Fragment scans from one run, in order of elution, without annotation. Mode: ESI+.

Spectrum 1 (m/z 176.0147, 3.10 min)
strong (>30%): 97.0080 106.9919 116.9763 125.0025 148.0186
medium (5-30%): 63.0017 72.9864 78.9972 88.9812 120.0231 130.0080 152.9978 158.0031 176.0141

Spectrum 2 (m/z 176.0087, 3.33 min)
strong (>30%): 97.0078 106.9919 116.9763 125.0027 148.0188
medium (5-30%): 63.0021 72.9862 78.9971 88.9812 120.0240 130.0082 134.9870 152.9981
weak (<5%): 143.0136

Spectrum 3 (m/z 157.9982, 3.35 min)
strong (>30%): 56.9651 58.0653 84.9600 85.0641
medium (5-30%): 56.9414 57.0690 97.0077 97.9693 106.9917 113.9637 116.9761 125.0032 131.9744 138.9909

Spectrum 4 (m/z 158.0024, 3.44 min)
strong (>30%): 56.9647 58.0650 84.9595 125.0026
medium (5-30%): 56.9426 57.0702 85.0661 97.0080 97.9686 106.9923 108.9581 113.9641 116.9770 138.9925

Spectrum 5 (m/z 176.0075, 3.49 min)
strong (>30%): 97.0077 106.9920 116.9762 125.0028 148.0188
medium (5-30%): 72.9864 78.9972 120.0236 130.0081 134.9876 158.0031
weak (<5%): 88.9818 143.0135 152.9981

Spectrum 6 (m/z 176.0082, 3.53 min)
strong (>30%): 97.0079 106.9920 116.9764 125.0025 148.0185
medium (5-30%): 63.0022 72.9863 78.9970 88.9814 120.0239 130.0081 152.9973
weak (<5%): 134.9868 143.0136

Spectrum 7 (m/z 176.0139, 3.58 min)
strong (>30%): 97.0077 106.9920 116.9762 125.0026 148.0186
medium (5-30%): 72.9864 78.9973 88.9813 120.0234 130.0072 134.9870 152.9971 158.0032 176.0133

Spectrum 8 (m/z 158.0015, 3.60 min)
strong (>30%): 56.9653 58.0650 84.9595 97.0074
medium (5-30%): 57.0694 97.9678 108.9618 115.9650 116.9759 125.0024 126.9701 131.9749 138.9905 154.9894

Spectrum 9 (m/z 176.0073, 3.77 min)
strong (>30%): 97.0079 106.9919 116.9762 125.0027 148.0188
medium (5-30%): 63.0022 72.9862 78.9970 88.9817 120.0235 130.0078 152.9973 158.0025
weak (<5%): 134.9873

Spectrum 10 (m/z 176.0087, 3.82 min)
strong (>30%): 97.0076 106.9919 116.9764 125.0022 148.0183
medium (5-30%): 63.0021 72.9864 78.9969 88.9814 120.0238 130.0078 152.9975 158.0031
weak (<5%): 143.0134

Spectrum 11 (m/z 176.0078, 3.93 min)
strong (>30%): 97.0079 106.9918 116.9763 125.0024 148.0188
medium (5-30%): 63.0022 72.9869 78.9971 88.9818 120.0237 130.0080 134.9870 152.9982
weak (<5%): 143.0129

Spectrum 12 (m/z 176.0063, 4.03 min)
strong (>30%): 97.0078 106.9919 116.9762 125.0025 148.0183
medium (5-30%): 72.9867 78.9970 88.9818 120.0236 130.0078 152.9974 158.0033
weak (<5%): 63.0019 134.9865

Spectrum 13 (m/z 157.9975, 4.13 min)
strong (>30%): 56.9647 58.0651 84.9596
medium (5-30%): 90.9485 97.0072 97.9686 102.9699 106.9916 116.9770 125.0016 126.9684 131.9743 138.9914 148.0197

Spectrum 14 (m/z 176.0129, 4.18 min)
strong (>30%): 97.0077 106.9920 116.9763 125.0026 148.0184
medium (5-30%): 63.0020 72.9866 78.9971 88.9818 120.0236 130.0079 152.9975 176.0138
weak (<5%): 158.0035

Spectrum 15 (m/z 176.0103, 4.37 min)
strong (>30%): 97.0077 106.9918 116.9763 125.0023 148.0181
medium (5-30%): 72.9865 78.9969 88.9815 120.0235 130.0074 134.9868 152.9970 158.0022 176.0132

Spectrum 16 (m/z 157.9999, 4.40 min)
strong (>30%): 56.9648 58.0650 106.9917 125.0033
medium (5-30%): 56.9418 74.9765 81.0692 84.9604 97.0087 97.9686 108.9578 110.9592 116.9757 131.9746

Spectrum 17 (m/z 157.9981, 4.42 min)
strong (>30%): 56.9646 58.0651 84.9599 131.9739
medium (5-30%): 57.0700 72.9365 97.0075 102.0916 106.9920 113.9636 116.9753 125.0031 138.9908 148.0185

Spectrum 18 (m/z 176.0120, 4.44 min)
strong (>30%): 97.0076 106.9919 116.9762 125.0024 148.0187
medium (5-30%): 63.0019 72.9864 78.9971 88.9818 120.0236 130.0076 134.9870 152.9975 176.0136

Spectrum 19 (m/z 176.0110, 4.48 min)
strong (>30%): 97.0078 106.9920 116.9763 125.0025 148.0187
medium (5-30%): 63.0022 72.9864 78.9972 120.0235 130.0077 134.9866 152.9973 158.0025 176.0140

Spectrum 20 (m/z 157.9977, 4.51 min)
strong (>30%): 56.9649 58.0653 116.9762 125.0028
medium (5-30%): 55.0542 84.9619 85.0634 97.0075 97.9687 97.9915 106.9917 108.9584 131.9742 138.9910

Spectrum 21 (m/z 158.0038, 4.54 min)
strong (>30%): 56.9646 58.0651 97.0078 125.0021
medium (5-30%): 55.0538 72.0812 83.0491 95.0861 97.9692 97.9908 113.9633 116.9749 126.9676 131.9738

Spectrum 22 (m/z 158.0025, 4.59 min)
strong (>30%): 56.9644 58.0646 97.0067 125.0021
medium (5-30%): 97.9920 106.9930 108.9562 116.9769 124.1208 126.9687 131.9738 134.0117 138.9915 148.0168

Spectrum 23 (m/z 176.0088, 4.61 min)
strong (>30%): 97.0077 106.9919 116.9763 125.0024 148.0181
medium (5-30%): 63.0021 72.9862 78.9972 88.9816 120.0230 130.0082 143.0134 152.9968 158.0026

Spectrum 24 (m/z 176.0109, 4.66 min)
strong (>30%): 97.0078 106.9919 116.9761 125.0023 148.0179
medium (5-30%): 72.9864 78.9970 88.9812 120.0235 130.0078 143.0128 152.9969 158.0023 176.0134

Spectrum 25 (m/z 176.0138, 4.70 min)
strong (>30%): 78.9971 97.0078 106.9920 116.9762 125.0026 148.0186
medium (5-30%): 63.0025 72.9861 88.9818 120.0236 130.0076 152.9973 158.0029 176.0134

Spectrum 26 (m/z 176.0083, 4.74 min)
strong (>30%): 97.0078 106.9920 116.9763 125.0028 148.0189
medium (5-30%): 63.0022 78.9971 88.9817 120.0238 130.0082 152.9977 158.0027
weak (<5%): 72.9864 134.9874

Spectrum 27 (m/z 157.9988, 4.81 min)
strong (>30%): 56.9650 58.0652 97.0075 125.0025
medium (5-30%): 57.0699 72.0871 102.0916 106.9921 108.9579 113.0363 116.9768 131.9728 133.9770 148.0175

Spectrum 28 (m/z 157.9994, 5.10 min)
strong (>30%): 56.9648 58.0649 97.0080 125.0027 148.0184
medium (5-30%): 57.0693 72.0798 84.9596 90.9485 97.9924 106.9923 113.0357 115.9629 116.9753

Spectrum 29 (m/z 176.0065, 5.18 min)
strong (>30%): 97.0079 106.9919 116.9762 125.0026 148.0185
medium (5-30%): 63.0019 72.9862 78.9970 88.9815 120.0241 130.0082 152.9975 158.0029
weak (<5%): 143.0133

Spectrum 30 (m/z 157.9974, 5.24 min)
strong (>30%): 56.9649 58.0648 97.0082 116.9755 125.0026
medium (5-30%): 72.0808 85.0642 106.9914 120.0235 123.1162 131.9743 134.0121 142.0764 148.0175

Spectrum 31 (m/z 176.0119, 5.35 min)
strong (>30%): 78.9971 97.0077 106.9919 116.9763 125.0025 148.0186
medium (5-30%): 72.9862 88.9822 120.0238 130.0082 143.0127 152.9974 158.0027 176.0136

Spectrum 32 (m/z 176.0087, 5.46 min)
strong (>30%): 78.9971 97.0080 106.9921 116.9763 125.0026 148.0186
medium (5-30%): 72.9867 88.9817 120.0238 130.0085 152.9977
weak (<5%): 63.0020 134.9863 158.0027

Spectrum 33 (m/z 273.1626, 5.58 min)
strong (>30%): 128.9509 146.9615 216.9414 234.9517 252.9643 271.1528
medium (5-30%): 81.0703 95.0855 107.0863 109.1017 158.9629 195.0592 198.9315 224.9257

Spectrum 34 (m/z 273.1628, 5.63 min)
strong (>30%): 146.9619 169.9776 234.9515 252.9623 271.1516
medium (5-30%): 81.0697 93.0705 95.0862 123.1162 128.9519 133.1017 198.9313 216.9402 257.9668

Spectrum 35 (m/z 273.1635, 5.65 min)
strong (>30%): 273.1675
medium (5-30%): 81.0698 146.9608 234.9512 271.1509
weak (<5%): 55.9344 69.0699 117.9341 128.9512 133.1012 184.9703 198.9317 216.9417 252.9626

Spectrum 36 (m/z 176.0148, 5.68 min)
strong (>30%): 97.0076 106.9919 116.9761 125.0023 148.0180
medium (5-30%): 72.9864 78.9972 88.9820 120.0236 130.0081 143.0125 152.9974 158.0027 176.0126

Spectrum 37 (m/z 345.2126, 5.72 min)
strong (>30%): 345.2173
medium (5-30%): 98.0963 98.9842 214.1236 245.1648 303.1965
weak (<5%): 77.0419 96.0810 120.0803 136.1122 174.9924 202.1248 246.1700 323.1493

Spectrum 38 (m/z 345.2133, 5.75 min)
strong (>30%): 345.2180
medium (5-30%): 98.0961 98.9847 99.0997 202.1226 214.1212 245.1653
weak (<5%): 83.0490 96.0808 136.1124 149.0231 174.9920 246.1677 327.1190

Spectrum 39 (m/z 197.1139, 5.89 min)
strong (>30%): 106.9918 116.9765 125.0027 148.0185 158.0026 176.0137
medium (5-30%): 78.9974 97.0077 107.0854 113.9635 131.9742 133.1017 135.1164 179.1057

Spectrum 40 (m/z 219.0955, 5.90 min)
strong (>30%): 106.9920 116.9759 125.0027 148.0184 158.0030 176.0135
medium (5-30%): 69.0334 81.0703 97.0076 130.0078 152.9976 157.0610 166.0293 217.1052

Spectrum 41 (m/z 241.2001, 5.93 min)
strong (>30%): 58.0651
medium (5-30%): 81.0696 84.0810 95.0855 123.1166 140.1431 184.9691 198.1203
weak (<5%): 59.0681 67.0545 85.0645 124.1209 156.9751 174.9849

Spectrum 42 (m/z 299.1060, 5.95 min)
strong (>30%): 259.1676
medium (5-30%): 102.0922 147.1162 161.1306 169.1000 198.9306 213.0721 231.0831 241.0642 259.0759 261.0020 290.9508 297.1926 299.1094

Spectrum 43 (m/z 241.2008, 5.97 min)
strong (>30%): 58.0651
medium (5-30%): 59.0683 81.0698 84.0798 95.0862 123.1170 140.1432 148.0173 184.9696 194.9906 199.9975
weak (<5%): 69.0699 133.0996 145.1017

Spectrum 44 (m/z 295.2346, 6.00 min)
strong (>30%): 82.0655 196.1700
medium (5-30%): 69.0339 70.0657 81.0708 87.0441 98.9841 124.0761 142.0866 149.0215 154.1594 197.1734 247.1018 277.2269

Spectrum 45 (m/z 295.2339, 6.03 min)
strong (>30%): 82.0650 196.1694
medium (5-30%): 69.0340 69.0689 87.0440 98.9838 107.0855 119.0852 124.0760 142.0865 154.1575 159.1160 197.1744 256.2629

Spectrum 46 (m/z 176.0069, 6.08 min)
strong (>30%): 97.0080 106.9921 116.9762 125.0027 148.0187
medium (5-30%): 72.9865 78.9971 120.0238 130.0083 152.9976
weak (<5%): 88.9815 143.0134 158.0025 171.0345

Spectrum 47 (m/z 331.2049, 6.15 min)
strong (>30%): 331.2086
medium (5-30%): 98.9838
weak (<5%): 91.0556 116.9945 120.0939 121.1005 135.1164 149.0229 161.0991 173.1329 289.1591 308.8976 329.1725 329.1939

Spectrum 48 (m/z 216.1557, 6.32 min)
strong (>30%): 106.9920 116.9765 125.0030 148.0193 158.0030 176.0138
medium (5-30%): 69.0696 97.0081 130.0078 131.9300 135.1173 151.9376 167.9514 169.9498

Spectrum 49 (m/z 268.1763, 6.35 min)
strong (>30%): 122.0960 130.0652 147.0910 166.9580 184.9686
medium (5-30%): 81.0698 105.0699 123.0977 138.9635 175.1486 185.9716 202.9814 207.9848 225.9968

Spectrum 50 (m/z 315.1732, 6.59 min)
strong (>30%): 315.1777
medium (5-30%): 275.1622
weak (<5%): 79.0575 147.1175 161.0953 205.1231 234.9108 252.9253 253.0112 256.1597 266.9101 272.9487 275.1078 276.1654

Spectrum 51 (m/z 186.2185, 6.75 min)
strong (>30%): 186.2217
medium (5-30%): 46.0654 57.0699 81.0694 84.9603 138.9925
weak (<5%): 46.0704 71.0854 83.0854 85.0672 85.1012 93.0700 123.1160 162.0070

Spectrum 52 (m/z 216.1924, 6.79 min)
strong (>30%): 106.9920 116.9761 125.0022 148.0184 158.0028 176.0135
medium (5-30%): 55.0543 57.0698 69.0694 81.0703 83.0853 97.0076 97.1007 131.9295

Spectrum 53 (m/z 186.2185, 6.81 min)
strong (>30%): 84.9592 138.9909 186.2216
medium (5-30%): 55.0545 57.0706 69.0699 81.0705 102.9717 117.9807 123.1140 141.0221 144.1375 162.0086 166.9603

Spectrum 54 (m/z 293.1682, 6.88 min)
strong (>30%): 157.0493 250.1455 251.1464
medium (5-30%): 55.0550 69.0699 81.0710 95.0866 98.9835 109.1021 115.0388 133.0493 159.1170 195.1394 232.1318

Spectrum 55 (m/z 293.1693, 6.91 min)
strong (>30%): 157.0499 250.1442 293.1719
medium (5-30%): 57.0697 69.0334 87.0470 108.0814 115.0385 133.0480 166.9942 195.1379 251.0923 251.1479 252.1496

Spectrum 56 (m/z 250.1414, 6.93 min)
strong (>30%): 59.0490 184.9688 207.1739 222.1491 250.1442
medium (5-30%): 93.0706 95.0160 105.0686 123.0802 150.0907 161.1324 166.9581 178.0859 207.9855

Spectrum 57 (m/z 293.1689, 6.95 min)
strong (>30%): 157.0493 166.9966 250.1429 293.1714
medium (5-30%): 105.0694 115.0380 148.9852 182.9899 195.1394 241.0647 251.0903 251.1339 251.1485 291.1559

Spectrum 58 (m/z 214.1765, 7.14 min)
strong (>30%): 67.0543 81.0699 84.9598 95.0857 106.9918 116.9760 125.0025 131.9297 149.9402 158.0025 158.0771 167.0827 167.9506 176.0132

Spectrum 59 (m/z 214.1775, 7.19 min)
strong (>30%): 69.0701 81.0698 84.9596 95.0865 106.9906 116.9766 125.0022 131.9296 140.0674 158.0031 158.0773 167.0821 167.9511 176.0134

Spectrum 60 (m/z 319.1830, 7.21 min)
strong (>30%): 91.0543
medium (5-30%): 55.0547 88.0768 105.0690 121.1040 133.0998 157.0598 178.0561 226.2165 228.2330 256.2635 275.1698 277.0919 277.1802

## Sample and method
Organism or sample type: Taonia atomaria
Acquired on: LCMS q-TOF
Preparation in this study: Thallus parts dipped 5 s in MeOH, dried under N2, redissolved in MeOH; UHPLC Kinetex Phenyl-Hexyl column, Bruker QToF Impact II, positive ESI.
Sample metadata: extract: methanol surface dip (5 s); material: thallus surface
Project: Taonia atomaria intrathallE project LCMS pos
